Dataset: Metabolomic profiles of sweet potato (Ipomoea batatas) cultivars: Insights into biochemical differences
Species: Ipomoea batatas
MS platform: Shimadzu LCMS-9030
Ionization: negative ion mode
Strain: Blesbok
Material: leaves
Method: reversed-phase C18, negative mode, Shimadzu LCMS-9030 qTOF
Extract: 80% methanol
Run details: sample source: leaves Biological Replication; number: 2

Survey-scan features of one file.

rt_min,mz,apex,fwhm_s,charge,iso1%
8.64,423.362,1.1e3,3,-,-
8.65,281.249,8.6e2,11,-,-
8.66,518.260,1.8e3,8,-,-
8.66,585.243,1.3e3,10,-,-
8.66,549.195,1.3e3,9,-,-
8.69,450.401,1.0e3,1,-,-
8.71,815.501,3.0e3,30,-,-
8.73,708.471,2.3e3,68,-,-
8.73,764.528,9.4e2,15,-,-
8.73,766.528,9.6e2,4,-,-
8.74,962.397,3.1e3,9,-,-
8.74,968.391,1.4e3,10,-,-
8.74,966.393,2.8e3,10,-,-
8.76,960.399,1.5e3,9,-,-
8.77,998.374,1.4e3,9,-,-
8.77,515.354,1.6e3,6,-,-
8.79,395.227,9.4e2,6,-,-
8.80,817.508,1.0e3,13,-,-
8.83,816.505,1.9e3,16,-,-
8.85,605.408,1.1e3,4,-,-
8.86,480.311,2.4e3,8,-,-
8.87,411.291,9.4e2,4,-,-
8.89,341.307,9.4e2,5,-,-
8.91,193.051,1.2e3,8,-,-
8.93,821.544,9.9e2,10,-,-
8.97,673.266,9.9e2,5,-,-
8.98,737.498,8.8e2,36,-,-
8.99,713.514,8.5e2,2,-,-
9.02,709.338,3.0e3,10,1,42
9.03,531.243,9.5e2,7,1,47
9.04,515.279,1.6e3,15,-,-
9.05,736.494,2.0e3,28,-,-
9.05,476.287,1.6e3,9,-,-
9.06,709.481,1.8e3,79,-,-
9.06,433.325,1.0e3,5,-,-
9.09,117.928,8.8e2,3,-,-
9.10,710.486,8.6e2,20,-,-
9.11,843.532,1.4e3,33,-,-
9.19,536.389,1.8e3,77,-,-
9.20,457.333,3.1e3,5,-,-
9.21,525.358,8.5e2,23,-,-
9.21,458.337,1.1e3,4,-,-
9.28,793.517,9.4e2,17,-,-
9.32,610.398,1.4e3,8,-,-
9.32,537.388,9.6e2,33,-,-
9.34,609.394,2.8e3,8,-,-
9.34,611.393,1.3e3,8,-,-
9.35,388.295,1.9e3,6,-,-
9.36,661.277,2.0e3,79,1,37
9.40,961.613,9.9e2,7,-,-
9.41,816.504,9.3e2,13,-,-
9.44,525.360,8.9e2,1,-,-
9.44,423.310,1.0e3,7,-,-
9.51,738.508,8.4e2,20,-,-
9.51,746.500,1.3e3,5,-,-
9.52,756.529,2.4e3,6,-,-
9.52,710.523,1.2e3,5,-,-
9.52,842.475,1.0e3,5,1,62
9.54,757.532,1.1e3,6,-,-
9.55,597.394,2.4e3,7,-,-
9.56,413.307,2.2e3,7,-,-
9.56,608.426,2.9e3,8,-,-
9.58,598.397,1.1e3,6,-,-
9.58,599.393,1.1e3,7,-,-
9.59,609.429,8.8e2,5,-,-
9.67,713.514,1.0e3,60,-,-
9.74,465.306,1.1e3,14,-,-
9.74,451.284,1.9e3,9,1,26
9.75,311.202,1.5e3,45,-,-
9.79,458.376,1.5e3,62,-,-
9.85,633.439,9.3e2,7,-,-
9.87,832.509,1.9e3,20,-,-
9.88,687.492,1.7e3,45,-,-
9.89,293.177,8.2e2,6,-,-
9.94,550.405,9.9e2,14,-,-
9.96,834.522,9.2e2,9,-,-
9.96,832.618,2.9e3,14,-,-
9.98,439.322,1.4e3,6,-,-
9.98,787.615,1.2e3,9,-,-
9.99,833.621,1.7e3,15,-,-
9.99,662.280,8.4e2,3,-,-
10.01,786.612,1.8e3,15,-,-
10.02,478.302,8.7e2,9,-,-
10.03,675.359,1.3e3,6,-,-
10.03,823.592,1.2e3,11,-,-
10.03,824.589,1.3e3,12,-,-
10.03,537.388,9.6e2,8,-,-
10.04,918.564,2.5e3,9,1,58
10.04,822.589,2.4e3,13,-,-
10.04,477.299,2.5e3,13,-,-
10.06,549.402,1.6e3,106,-,-
10.06,658.356,1.0e3,8,-,-
10.14,935.576,2.2e3,7,1,57
10.15,684.471,1.4e3,39,-,-
10.16,984.591,1.0e3,6,-,-
10.17,972.556,1.9e3,8,1,79
10.21,248.961,8.8e2,38,-,-
10.22,623.306,8.6e2,6,-,-
10.23,621.307,1.1e3,9,-,-
10.24,833.519,2.4e3,61,-,-
